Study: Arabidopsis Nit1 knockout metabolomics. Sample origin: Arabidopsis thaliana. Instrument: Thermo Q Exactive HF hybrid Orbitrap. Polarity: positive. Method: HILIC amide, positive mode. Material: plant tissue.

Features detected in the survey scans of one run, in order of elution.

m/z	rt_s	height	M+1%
84.0809	502	9.7e5	-
148.0793	502	3.9e6	-
408.1143	502	3.7e6	18
195.0689	502	3.5e6	8
429.0436	502	2.6e6	16
388.1820	502	2.1e6	18
294.1191	502	2.0e6	11
379.1039	502	1.5e6	13
413.0695	502	1.5e6	-
263.1242	502	1.3e6	9
354.0791	502	1.2e6	-
279.1013	502	9.4e5	-
550.1996	502	7.8e5	-
245.1136	503	5.8e6	10
230.0792	503	5.7e6	7
275.1353	503	8.6e5	-
293.1170	503	4.2e6	-
178.1077	503	1.6e6	-
220.0819	503	1.0e6	-
540.1934	503	8.4e5	-
100.0759	503	7.2e6	-
85.0286	503	5.5e6	-
153.0760	503	4.7e6	4
128.0708	503	2.1e6	8
390.1612	503	1.5e6	17
117.0548	503	1.4e6	-
231.1818	503	1.3e6	-
315.1290	504	2.1e6	13
360.1857	504	1.2e6	-
97.0286	504	1.9e6	-
730.1680	504	1.2e6	27
173.0924	505	3.4e6	12
84.0445	505	1.9e6	-
192.1002	505	1.3e6	-
62.0603	505	8.4e5	-
337.1110	505	6.5e6	12
88.0758	505	5.3e6	-
353.0850	505	2.4e6	13
90.0551	505	2.3e6	-
266.1238	506	4.9e6	12
192.0868	506	3.5e6	10
252.1446	506	8.8e5	-
187.1080	506	2.4e6	-
128.1183	506	6.9e6	6
180.0691	506	5.6e6	-
286.1513	506	9.1e5	-
74.0714	506	8.9e5	-
146.1421	507	4.9e6	-
114.1027	507	2.1e6	-
72.0809	507	1.9e6	-
198.1240	507	1.9e6	-
402.2481	507	7.1e6	-
280.0926	507	5.6e6	-
296.0661	507	4.0e6	-
455.1922	507	9.3e5	-
526.1436	507	9.1e5	-
125.0002	508	3.1e6	-
256.9771	508	1.7e6	-
259.2513	508	1.6e6	-
156.1497	508	7.2e6	-
98.9843	508	3.1e6	-
253.1173	508	2.9e6	-
185.0325	508	1.2e6	-
125.0003	509	6.2e6	-
184.0736	509	5.2e6	-
102.0551	509	4.9e6	-
293.1461	509	3.8e6	-
253.1204	509	3.7e6	-
263.2525	509	3.6e6	-
131.0471	509	2.6e6	-
64.7769	509	2.6e6	-
149.2793	509	1.9e6	-
64.7780	509	1.8e6	-
144.9215	509	1.6e6	-
171.0765	509	4.6e6	-
149.2805	509	1.8e6	-
135.0814	510	4.8e6	-
151.1016	510	1.1e6	-
259.2512	510	1.3e6	-
256.9771	510	1.2e6	-
130.0226	510	9.9e5	-
86.0967	511	8.2e5	-
356.1192	511	3.3e6	-
169.0586	511	3.3e6	-
485.1623	511	2.2e6	-
316.1873	511	2.0e6	-
129.0659	511	1.5e6	-
344.0916	512	6.3e6	-
259.2542	512	1.4e6	-
88.0394	512	6.8e6	-
258.2175	512	1.8e6	-
278.1169	512	1.2e6	-
147.5679	512	9.4e5	-
146.5872	512	9.4e5	-
134.0561	513	3.1e6	-
61.0399	513	3.1e6	-
212.1759	513	2.7e6	-
323.1313	513	1.7e6	-
230.1866	513	1.5e6	-
147.0458	513	9.4e5	-
199.0440	514	5.9e6	-
130.0560	514	3.2e6	-
215.0179	514	3.0e6	-
266.1239	514	2.3e6	-
256.1297	514	1.7e6	-
375.0990	514	1.6e6	-
280.1393	514	1.4e6	-
261.1085	514	9.3e5	-
134.0751	514	8.9e5	-
107.0470	514	8.2e5	-
244.1296	514	4.7e6	13
141.0005	514	2.0e6	-
346.1252	514	1.7e6	-
147.0876	514	1.4e6	-
219.0978	514	7.0e6	12
118.0864	514	2.5e6	-
142.0977	514	1.3e6	-
457.1124	515	2.5e6	-
199.0925	515	1.5e6	-
245.1134	515	7.7e5	-
305.1348	515	6.8e6	11
100.1122	515	1.1e6	-
286.2129	515	1.1e6	-
152.0918	515	8.8e5	-
221.1136	515	8.3e5	-
100.0758	516	6.9e6	-
133.0534	516	2.0e6	-
185.0326	516	1.7e6	-
230.1141	516	1.1e6	-
216.0956	516	8.1e5	-
265.1034	516	2.2e6	-
231.1455	516	2.0e6	-
293.0845	516	1.5e6	-
157.0609	516	1.4e6	-
260.0703	516	9.7e5	-
309.1160	516	9.4e5	-
156.0770	516	8.5e5	-
242.1867	516	8.0e5	-
70.0289	517	2.9e6	-
98.0238	517	2.0e6	-
233.1132	517	1.4e6	-
214.0778	517	7.9e5	-
265.1146	517	5.9e6	-
74.0237	517	4.7e6	-
278.1172	517	8.9e5	-
150.0762	518	6.0e6	-
134.0580	518	5.5e6	-
365.1059	518	3.2e6	15
175.1191	518	2.6e6	-
475.1776	518	2.2e6	-
133.4842	518	8.9e5	-
144.0658	518	8.8e5	-
360.1402	518	8.3e5	-
499.1357	518	5.9e6	19
381.0798	518	1.8e6	-
74.0602	519	8.2e5	-
240.0904	519	1.1e6	-
280.1143	519	9.0e5	-
145.8825	520	1.8e6	-
150.2878	520	1.7e6	-
147.5660	520	1.5e6	-
105.0740	520	1.4e6	-
153.0919	520	1.4e6	-
148.5565	520	1.3e6	-
149.0578	520	6.8e6	-
133.0684	520	5.3e6	-
323.1938	520	4.3e6	10
131.0341	520	4.1e6	-
218.1139	520	4.1e6	-
180.0868	520	3.7e6	-
170.0425	520	2.9e6	-
145.8845	520	2.6e6	-
150.2856	520	2.6e6	-
85.0285	520	2.2e6	-
279.1014	520	2.0e6	-
490.1773	520	1.7e6	-
87.0634	520	1.6e6	-
163.0715	520	1.6e6	-
131.0473	520	1.6e6	-
293.1170	520	1.5e6	-
264.1082	520	1.5e6	-
150.0731	520	1.5e6	-
361.1836	520	1.4e6	-
352.1178	520	1.3e6	-
296.1343	520	9.0e5	-
594.4005	520	8.4e5	-
375.1875	520	8.1e5	-
124.0395	520	7.1e6	-
425.2033	520	8.2e5	-
228.1710	521	3.6e6	-
242.0640	521	7.9e5	-
113.0710	521	5.4e6	-
214.1665	522	5.6e6	12
115.0867	522	2.8e6	-
172.1447	522	2.8e6	-
368.7344	522	1.5e6	-
116.0708	522	6.2e6	8
177.1003	522	4.9e6	-
70.0652	522	3.6e6	-
114.0552	522	2.4e6	-
